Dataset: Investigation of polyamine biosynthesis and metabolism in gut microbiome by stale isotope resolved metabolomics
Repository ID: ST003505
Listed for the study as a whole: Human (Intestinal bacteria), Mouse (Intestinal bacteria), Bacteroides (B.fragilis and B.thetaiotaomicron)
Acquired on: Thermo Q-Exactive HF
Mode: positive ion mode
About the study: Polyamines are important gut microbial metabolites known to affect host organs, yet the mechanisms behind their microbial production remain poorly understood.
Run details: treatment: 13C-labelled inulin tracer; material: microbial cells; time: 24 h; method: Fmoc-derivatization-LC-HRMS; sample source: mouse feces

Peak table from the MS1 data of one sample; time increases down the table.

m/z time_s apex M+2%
130.1589 275 2.7e8 -
130.1589 277 2.8e8 -
245.1280 277 1.4e7 1
107.0493 282 1.1e7 -
107.0493 285 1.2e7 -
99.0807 285 7.3e6 -
550.7916 286 6.1e6 -
130.1590 289 2.8e8 -
99.0807 291 6.8e6 -
135.0802 294 1.4e7 -
299.1484 294 1.3e7 -
165.0755 294 1.0e7 1
344.2061 294 7.2e6 3
99.0807 295 6.5e6 -
130.1590 297 2.8e8 -
99.0807 297 6.8e6 -
99.0807 303 6.5e6 -
562.8204 304 9.5e6 -
481.7521 307 6.8e6 -
99.0807 308 6.3e6 -
99.0807 309 6.8e6 -
99.0807 311 6.9e6 -
130.1590 318 3.0e8 -
99.0807 318 6.7e6 -
378.1441 320 5.9e7 3
99.0807 322 6.7e6 -
387.1365 326 6.8e6 4
369.1802 326 1.0e7 5
99.0807 328 6.5e6 -
107.0493 330 1.1e7 -
397.1863 332 1.1e8 4
99.0807 332 6.9e6 -
130.1589 334 3.1e8 -
99.0807 336 6.6e6 -
107.0493 340 1.1e7 -
107.0493 341 1.1e7 -
99.0807 344 6.3e6 -
355.1645 344 1.4e7 -
280.1361 345 7.4e6 5
99.0807 346 6.5e6 -
99.0807 350 6.5e6 -
468.2485 353 1.3e7 5
369.1802 354 3.0e8 4
374.1966 354 1.1e7 -
373.1933 354 8.3e6 -
179.0851 355 1.3e7 -
99.0807 359 6.8e6 -
195.0801 360 6.6e6 1
463.0984 362 6.6e7 8
482.2641 365 6.4e6 6
99.0807 367 6.7e6 -
99.0807 370 6.7e6 -
130.1589 370 3.4e8 -
101.0600 371 5.7e6 -
99.0807 372 6.5e6 -
495.0705 375 1.9e7 11
107.0493 379 1.1e7 -
99.0807 380 6.8e6 -
130.1590 380 3.3e8 -
99.0807 381 6.6e6 -
131.1623 383 3.1e7 -
99.0807 383 6.7e6 -
99.0807 385 6.4e6 -
99.0807 388 6.6e6 -
99.0807 390 6.7e6 -
99.0807 392 6.7e6 -
99.0807 393 6.4e6 -
99.0807 395 6.2e6 -
226.1796 396 1.0e7 1
527.0426 396 7.8e6 18
99.0807 398 6.3e6 -
130.1589 398 3.7e8 -
398.1702 398 1.6e7 -
107.0493 399 1.1e7 -
99.0807 399 6.6e6 -
369.1437 400 1.3e7 6
179.0852 400 6.4e6 -
130.1589 401 3.6e8 -
233.0721 401 2.2e7 -
388.1205 402 4.0e7 4
130.1589 403 3.6e8 -
99.0807 404 6.5e6 -
131.1623 405 3.1e7 -
163.0387 407 6.5e6 -
274.2735 408 2.6e7 2
130.1589 410 3.7e8 -
230.2474 411 1.3e7 1
318.2996 411 1.1e7 -
131.1623 412 3.2e7 -
107.0493 416 1.1e7 -
99.0807 416 6.6e6 -
101.0600 416 5.6e6 -
130.1589 416 3.8e8 -
480.2121 418 2.2e7 5
99.0807 419 6.8e6 -
400.2685 422 5.6e6 5
207.1223 422 1.7e7 1
355.2106 422 1.0e7 3
171.1012 422 7.5e6 -
189.1117 422 6.6e6 -
107.0493 422 1.1e7 -
288.2891 424 7.2e7 1
244.2629 425 1.2e7 -
99.0807 425 6.9e6 -
107.0493 427 1.1e7 -
130.1589 428 3.9e8 -
355.1280 428 8.6e6 2
100.0396 429 6.0e6 -
99.0807 431 6.8e6 -
130.0499 431 2.6e7 -
192.0499 432 1.4e7 -
179.0852 432 7.8e7 1
148.0601 432 4.1e7 4
370.1277 432 4.0e7 7
107.0493 433 1.1e7 -
392.1095 433 5.9e6 -
244.2629 435 6.4e6 -
130.1589 437 4.0e8 -
107.0493 438 1.1e7 -
304.2839 438 7.5e6 2
101.0599 439 5.3e6 -
99.0807 440 6.7e6 -
107.0493 443 1.2e7 -
99.0807 443 7.3e6 -
101.0599 443 5.5e6 -
225.1956 444 1.3e7 1
120.0655 445 1.0e7 1
342.1328 445 7.8e6 4
130.1589 446 4.3e8 -
413.1972 446 9.6e6 9
411.1905 447 7.9e6 -
99.0807 448 7.1e6 -
101.0599 448 5.6e6 -
228.1953 452 8.3e6 -
99.0807 452 6.9e6 -
101.0599 453 5.3e6 -
78.0191 455 7.1e6 -
416.1153 455 6.7e6 4
107.0493 455 1.1e7 -
101.0599 455 5.5e6 -
134.0445 456 6.7e6 -
116.0343 456 1.4e7 -
179.0760 457 6.3e6 -
78.0191 458 3.6e7 -
401.1698 458 1.6e7 -
178.0344 459 9.5e7 1
116.0342 459 3.0e7 -
355.1918 459 7.7e6 -
356.1120 459 3.7e8 3
373.1386 459 2.2e8 3
178.0774 460 3.2e7 -
181.0916 460 1.7e7 -
78.0191 460 4.3e7 -
134.0446 460 1.8e7 -
256.0962 460 9.8e6 -
101.0235 460 6.8e6 -
711.2166 460 2.1e7 10
179.0852 461 1.4e9 -
312.1223 461 1.8e7 -
78.0191 461 4.3e7 -
378.0939 461 8.6e7 3
116.0343 461 2.4e7 -
78.0191 462 3.5e7 -
99.0807 462 6.7e6 -
158.1537 466 2.9e7 -
99.0807 467 6.6e6 -
131.1621 470 4.1e7 -
316.3204 471 2.5e7 -
131.1623 474 3.6e7 -
107.0493 474 1.1e7 -
255.1585 474 1.6e7 -
131.1624 476 4.0e7 -
107.0493 477 1.1e7 -
178.0774 478 8.3e6 -
99.0809 478 5.8e6 -
136.0755 478 5.8e6 -
182.0808 478 1.6e7 -
404.1484 478 5.7e6 5
179.0852 479 6.1e8 1
99.0807 481 6.5e6 -
90.0553 483 2.1e7 -
312.1224 483 2.8e7 8
334.1042 483 2.4e7 8
134.0446 483 1.6e7 6
329.1489 483 1.2e7 7
107.0493 484 1.1e7 -
101.0600 486 5.5e6 -
473.1369 486 1.2e7 3
107.0493 488 1.1e7 -
99.0807 488 6.6e6 -
296.1640 490 5.9e6 -
362.1354 491 1.8e7 3
100.0760 491 1.4e7 -
340.1537 491 5.8e7 3
101.0600 491 8.7e6 -
99.0807 491 6.7e6 -
118.0863 492 2.8e7 -
162.0758 492 7.3e6 -
130.1589 492 5.0e8 -
107.0493 493 1.0e7 -
